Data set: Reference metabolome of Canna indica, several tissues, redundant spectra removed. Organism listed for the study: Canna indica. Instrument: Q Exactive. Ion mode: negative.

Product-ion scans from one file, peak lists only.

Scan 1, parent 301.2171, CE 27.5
mz_values = { 70.074,301.217 };
intensity_values = { 8,1000 };

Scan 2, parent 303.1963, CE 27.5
mz_values = { 303.196 };
intensity_values = { 1000 };

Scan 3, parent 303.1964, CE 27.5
mz_values = { 58.030,69.588,168.139,303.196 };
intensity_values = { 52,13,135,1000 };

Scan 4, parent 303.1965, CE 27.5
mz_values = { 59.014,69.759,168.139,303.196 };
intensity_values = { 5,12,11,1000 };

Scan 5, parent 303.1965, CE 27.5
mz_values = { 69.181,303.196 };
intensity_values = { 12,1000 };

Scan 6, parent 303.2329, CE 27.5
mz_values = { 59.014,69.184,69.188,79.958,303.233 };
intensity_values = { 6,18,23,5,1000 };

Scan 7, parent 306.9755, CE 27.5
mz_values = { 61.988,164.964,206.974,306.975 };
intensity_values = { 1000,538,201,175 };

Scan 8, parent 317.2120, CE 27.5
mz_values = { 317.212 };
intensity_values = { 1000 };

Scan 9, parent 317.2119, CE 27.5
mz_values = { 69.699,317.212 };
intensity_values = { 10,1000 };

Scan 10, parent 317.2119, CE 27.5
mz_values = { 149.097,271.207,317.212 };
intensity_values = { 10,5,1000 };

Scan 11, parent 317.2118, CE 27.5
mz_values = { 273.217,317.212 };
intensity_values = { 10,1000 };

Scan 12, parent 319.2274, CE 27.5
mz_values = { 69.240,319.227 };
intensity_values = { 16,1000 };

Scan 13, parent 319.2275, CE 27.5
mz_values = { 319.227 };
intensity_values = { 1000 };

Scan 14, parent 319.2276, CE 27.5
mz_values = { 70.585,319.228 };
intensity_values = { 10,1000 };

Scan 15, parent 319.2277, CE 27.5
mz_values = { 319.228 };
intensity_values = { 1000 };

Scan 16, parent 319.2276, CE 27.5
mz_values = { 319.228 };
intensity_values = { 1000 };

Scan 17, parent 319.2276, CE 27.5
mz_values = { 59.014,61.988,69.369,319.227 };
intensity_values = { 5,7,18,1000 };

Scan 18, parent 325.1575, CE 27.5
mz_values = { 59.014,79.957,183.012,184.016,197.028,289.180,293.213,307.192 };
intensity_values = { 73,51,1000,48,462,75,145,43 };

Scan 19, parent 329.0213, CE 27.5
mz_values = { 59.014,143.020,159.015,160.016,187.010,188.005,201.026 };
intensity_values = { 393,43,557,47,1000,118,141 };

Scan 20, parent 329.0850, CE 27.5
mz_values = { 61.988 };
intensity_values = { 1000 };

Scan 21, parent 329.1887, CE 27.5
mz_values = { 50.921,59.014,60.972,76.075,86.104,152.996,211.074,293.211,314.042 };
intensity_values = { 170,1000,193,174,165,263,197,598,372 };

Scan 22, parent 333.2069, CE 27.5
mz_values = { 333.207 };
intensity_values = { 1000 };

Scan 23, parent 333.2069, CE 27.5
mz_values = { 333.207 };
intensity_values = { 1000 };

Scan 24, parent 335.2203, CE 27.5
mz_values = { 55.026,59.014,61.988,91.875,99.006,151.025,253.217,254.221,272.876,277.864,335.220 };
intensity_values = { 61,588,114,51,99,59,1000,73,57,59,922 };

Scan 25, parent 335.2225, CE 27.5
mz_values = { 335.222 };
intensity_values = { 1000 };

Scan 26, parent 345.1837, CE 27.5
mz_values = { 59.014,66.097,158.990,182.022,183.030,209.119,291.196,309.206 };
intensity_values = { 336,256,281,370,329,574,445,1000 };

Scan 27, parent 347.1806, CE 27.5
mz_values = { 238.061,239.068,291.196,309.207,310.209,311.222 };
intensity_values = { 83,88,81,1000,106,179 };

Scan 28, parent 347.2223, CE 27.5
mz_values = { 69.440,347.222 };
intensity_values = { 21,1000 };

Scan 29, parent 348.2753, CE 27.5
mz_values = { 59.014 };
intensity_values = { 1000 };

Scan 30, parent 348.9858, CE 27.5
mz_values = { 61.988,206.974,207.976 };
intensity_values = { 1000,744,57 };
